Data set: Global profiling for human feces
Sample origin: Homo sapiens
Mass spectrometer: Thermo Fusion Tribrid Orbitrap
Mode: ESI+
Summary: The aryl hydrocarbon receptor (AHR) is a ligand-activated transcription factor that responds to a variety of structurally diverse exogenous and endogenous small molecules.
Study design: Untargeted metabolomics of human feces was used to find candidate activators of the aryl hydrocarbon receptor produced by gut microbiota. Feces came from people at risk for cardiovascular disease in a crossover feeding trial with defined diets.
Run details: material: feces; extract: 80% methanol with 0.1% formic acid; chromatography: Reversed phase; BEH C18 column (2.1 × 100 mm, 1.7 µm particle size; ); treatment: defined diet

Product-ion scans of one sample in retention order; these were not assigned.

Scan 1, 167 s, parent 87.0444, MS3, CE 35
51.3192:74.9; 55.1177:84.8; 75.4934:79.2; 85.2865:100.0

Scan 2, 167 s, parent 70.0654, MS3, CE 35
50.1251:100.0; 50.2410:77.4; 51.3453:91.3; 51.4887:80.0; 53.8480:92.3; 53.8912:74.1; 53.8983:86.0; 55.2558:71.2; 55.9964:81.6; 57.0850:75.7; 58.0527:96.4; 59.4976:95.0; 60.7772:77.2; 66.0067:82.6; 67.3989:79.4

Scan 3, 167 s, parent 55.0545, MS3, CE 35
54.7528:100.0

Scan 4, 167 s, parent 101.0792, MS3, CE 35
51.0327:88.7; 54.4368:72.8; 55.7004:76.5; 57.0981:74.9; 57.7956:80.6; 57.9582:83.2; 58.4213:71.5; 59.9929:74.7; 62.3488:78.8; 62.7924:69.9; 66.3565:79.1; 67.2752:79.1; 69.5293:74.8; 86.5239:82.3; 86.7741:84.5; 90.9559:71.7; 91.2875:79.2; 98.8193:95.6; 101.0793:100.0

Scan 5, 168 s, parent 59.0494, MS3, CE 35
50.8459:73.4; 51.9888:78.2; 52.4227:100.0; 52.7725:89.1; 53.5499:85.1; 55.3008:81.6

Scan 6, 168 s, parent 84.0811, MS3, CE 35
55.0546:6.5; 56.0497:40.6; 67.0542:3.0; 69.0574:2.1; 82.0656:7.9; 84.0810:100.0

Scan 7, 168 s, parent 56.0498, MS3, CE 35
51.8771:86.2; 52.2595:100.0; 54.3764:87.6

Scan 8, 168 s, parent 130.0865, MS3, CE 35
50.8688:100.0; 50.9311:83.8; 51.1545:79.0; 52.2314:81.7; 61.3381:72.2; 63.0023:62.0; 66.4461:74.6; 67.0204:68.6; 68.1877:75.4; 70.2912:76.7; 70.6641:82.6; 70.9634:68.4; 72.1088:73.8; 78.0381:67.3; 82.2342:77.1; 88.1943:85.0; 92.1115:88.3; 100.6059:75.5; 103.0546:80.2; 103.4612:71.7; 110.1691:80.1; 114.2275:72.3; 124.1929:76.0; 127.8795:68.0

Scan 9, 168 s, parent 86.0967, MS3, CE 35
52.9036:100.0; 54.6073:83.6; 55.1835:93.5; 55.5962:86.0; 57.3206:92.9; 59.1996:80.1; 60.2348:94.5; 63.3973:80.6; 63.7751:79.2; 64.4590:91.5; 66.2390:79.8; 66.9733:85.9; 67.8034:86.1; 67.8118:79.1; 68.0897:85.3; 70.2186:97.9; 71.4974:84.9; 72.9167:90.3; 73.9055:95.6; 73.9155:79.7; 74.0747:98.9; 75.9361:82.0; 77.9370:97.0; 82.1707:80.0

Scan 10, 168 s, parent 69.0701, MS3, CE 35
50.4679:85.8; 52.4842:78.1; 53.7932:73.9; 53.9165:72.7; 55.4413:87.4; 56.8516:81.2; 59.0218:90.5; 59.0287:87.1; 59.7967:89.0; 60.5861:84.1; 61.3094:87.0; 62.5486:100.0; 63.2556:76.2; 63.4291:95.4; 64.9965:76.5; 66.5027:84.6; 67.1961:76.5

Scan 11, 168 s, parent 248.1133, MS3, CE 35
148.1813:68.2; 178.2782:100.0; 230.2932:26.9; 248.1127:25.8

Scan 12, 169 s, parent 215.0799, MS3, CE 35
52.4367:45.0; 76.0602:43.8; 76.9738:52.9; 94.0402:54.2; 116.8816:47.4; 148.1684:73.9; 178.2627:100.0; 178.2977:94.4; 215.0785:56.9

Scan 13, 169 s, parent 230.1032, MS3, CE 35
55.2286:35.8; 64.5518:38.8; 123.9159:34.8; 148.1746:83.9; 215.0794:58.5; 230.1042:100.0

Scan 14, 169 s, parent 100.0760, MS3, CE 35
55.0548:9.0; 56.0498:42.3; 79.5389:5.6; 82.0648:8.5; 100.0759:100.0

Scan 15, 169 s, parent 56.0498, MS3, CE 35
56.0499:100.0

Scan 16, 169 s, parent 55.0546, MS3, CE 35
50.7059:75.1; 50.9768:71.4; 52.8142:82.4; 53.1647:100.0; 53.2860:73.3; 53.4998:82.0

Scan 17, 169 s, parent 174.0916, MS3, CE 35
107.9687:7.6; 144.0814:16.8; 162.4601:7.1; 174.0914:100.0

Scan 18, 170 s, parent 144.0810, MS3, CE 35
61.4313:13.9; 139.7164:17.5; 144.0811:100.0

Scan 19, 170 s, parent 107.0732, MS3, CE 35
51.5570:61.9; 67.9707:58.4; 67.9788:64.2; 92.0501:100.0

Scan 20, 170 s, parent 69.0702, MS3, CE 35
52.1911:89.9; 52.8221:77.2; 54.1483:68.8; 54.7666:73.6; 57.5240:85.6; 58.1567:77.0; 60.1024:94.9; 61.5150:100.0; 61.6949:80.1; 63.0177:87.5; 63.5099:80.7; 64.4227:93.4; 65.1757:76.6; 65.4124:71.7

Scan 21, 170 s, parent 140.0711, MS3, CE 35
68.0916:100.0; 70.5569:94.0; 136.0043:95.7

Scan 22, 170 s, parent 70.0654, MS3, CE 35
51.1114:87.4; 54.8792:94.4; 57.3580:83.5; 57.5049:79.2; 57.9325:83.1; 59.4658:81.3; 61.7551:100.0; 62.7929:89.9; 63.6291:91.8; 64.4530:96.6; 67.8631:83.9

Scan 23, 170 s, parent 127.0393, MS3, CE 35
53.0391:12.3; 53.4228:3.0; 55.0180:4.2; 65.4337:2.7; 65.4580:2.6; 109.0287:9.7; 127.0390:100.0

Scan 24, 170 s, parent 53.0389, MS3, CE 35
51.0233:79.2; 53.0387:100.0

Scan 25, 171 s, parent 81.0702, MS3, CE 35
51.1194:16.1; 53.0387:100.0; 79.0548:55.1; 81.0703:38.8

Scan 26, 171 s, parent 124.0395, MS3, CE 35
50.4771:4.8; 53.0390:6.2; 78.0343:25.6; 80.0499:49.1; 96.0447:14.7; 100.9816:4.2; 124.0394:100.0

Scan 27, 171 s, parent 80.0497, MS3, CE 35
53.0389:15.2; 65.7667:2.0; 80.0497:100.0

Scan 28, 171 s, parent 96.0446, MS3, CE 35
68.0498:8.6; 78.0344:17.7; 96.0446:100.0

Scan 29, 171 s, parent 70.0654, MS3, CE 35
57.9628:9.7; 70.0654:100.0

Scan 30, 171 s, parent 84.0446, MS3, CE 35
56.0498:100.0; 60.8068:13.0; 84.0447:35.9

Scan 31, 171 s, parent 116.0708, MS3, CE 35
70.0653:100.0; 91.1702:6.5

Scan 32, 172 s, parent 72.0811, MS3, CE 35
51.3263:3.8; 55.0543:23.2; 56.0499:11.6; 57.0575:25.5; 61.1141:3.8; 61.4496:4.8; 70.0656:17.8; 72.0810:100.0

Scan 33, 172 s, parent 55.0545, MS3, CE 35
50.2279:87.1; 50.8067:100.0; 52.9337:78.5

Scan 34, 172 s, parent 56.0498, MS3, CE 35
51.6892:49.0; 52.7218:47.7; 56.0502:100.0

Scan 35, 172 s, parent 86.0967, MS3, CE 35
69.0701:17.9; 86.0968:100.0

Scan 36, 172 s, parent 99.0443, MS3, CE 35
55.3141:71.3; 60.0144:100.0

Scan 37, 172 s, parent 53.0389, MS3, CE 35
50.1074:100.0

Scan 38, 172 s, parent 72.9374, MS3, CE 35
55.9348:50.3; 57.8902:13.3; 72.9374:100.0

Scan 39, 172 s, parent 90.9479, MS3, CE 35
51.2878:62.5; 51.9128:53.2; 56.9873:59.6; 58.9009:51.0; 59.1657:56.0; 59.7266:46.2; 60.4362:54.5; 61.3057:55.1; 62.5137:50.9; 62.7848:46.0; 64.7776:49.9; 65.2715:63.0; 71.3178:68.5; 72.3704:54.2; 72.9377:100.0; 76.7707:71.3; 80.5484:50.0; 82.7733:63.1

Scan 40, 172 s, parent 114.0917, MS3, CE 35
56.1201:74.4; 57.0685:74.2; 57.9343:64.9; 58.2106:82.3; 60.0344:79.8; 60.1169:81.6; 60.5252:75.7; 64.9444:76.8; 65.9691:63.7; 67.0359:66.1; 69.7099:91.7; 72.1391:73.9; 72.5854:84.6; 74.7724:83.8; 75.0210:73.3; 81.4340:74.9; 82.1327:83.1; 84.4148:97.3; 86.2700:82.6; 89.0146:80.0; 89.6929:86.7; 91.9030:89.9; 92.5145:91.7; 97.6316:81.3; 100.1036:100.0; 100.3553:75.1; 109.9024:85.7

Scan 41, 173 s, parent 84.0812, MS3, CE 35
55.0543:6.0; 56.0498:67.7; 67.0543:39.3; 68.0497:7.1; 69.0574:25.0; 84.0811:100.0

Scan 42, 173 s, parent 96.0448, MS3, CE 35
68.0497:14.1; 96.0446:100.0

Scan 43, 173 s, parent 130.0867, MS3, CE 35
56.0498:3.8; 67.0547:21.2; 74.0549:3.6; 84.0810:100.0; 126.7904:3.3; 130.0846:6.3

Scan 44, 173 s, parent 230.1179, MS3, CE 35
51.1805:33.3; 57.9448:30.4; 148.1710:56.9; 168.3946:37.2; 178.2681:83.8; 178.3015:47.4; 215.0918:63.9; 230.1176:100.0

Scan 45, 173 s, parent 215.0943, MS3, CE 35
83.0369:10.8; 93.0574:19.1; 142.3603:13.0; 148.1820:19.6; 172.0760:26.8; 178.2758:37.7; 200.0700:100.0; 215.0939:68.0

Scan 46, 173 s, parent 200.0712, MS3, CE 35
54.4964:44.4; 101.8167:44.9; 115.9781:46.4; 148.1651:48.9; 148.1872:88.8; 172.0752:53.6; 178.2641:86.6; 178.2958:100.0; 189.9177:55.9

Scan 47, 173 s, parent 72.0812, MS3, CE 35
50.7692:79.2; 51.6047:73.3; 51.8234:66.9; 54.8186:77.2; 55.0121:100.0; 58.3794:80.6; 59.4558:64.3; 59.6140:87.0; 60.9636:73.5; 61.4787:67.5; 63.0078:61.6; 65.5135:61.8; 67.5857:62.7; 67.9658:74.6; 69.1210:67.1; 72.0817:87.1

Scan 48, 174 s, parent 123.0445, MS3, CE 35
60.4389:29.1; 77.0391:68.4; 95.0486:46.3; 103.7077:33.0; 123.0443:100.0

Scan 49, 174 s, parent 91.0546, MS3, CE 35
54.4479:50.5; 91.0548:100.0

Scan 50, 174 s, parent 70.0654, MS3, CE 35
56.8706:5.3; 70.0653:100.0

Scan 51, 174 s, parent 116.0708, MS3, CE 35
66.6098:97.5; 71.8219:100.0
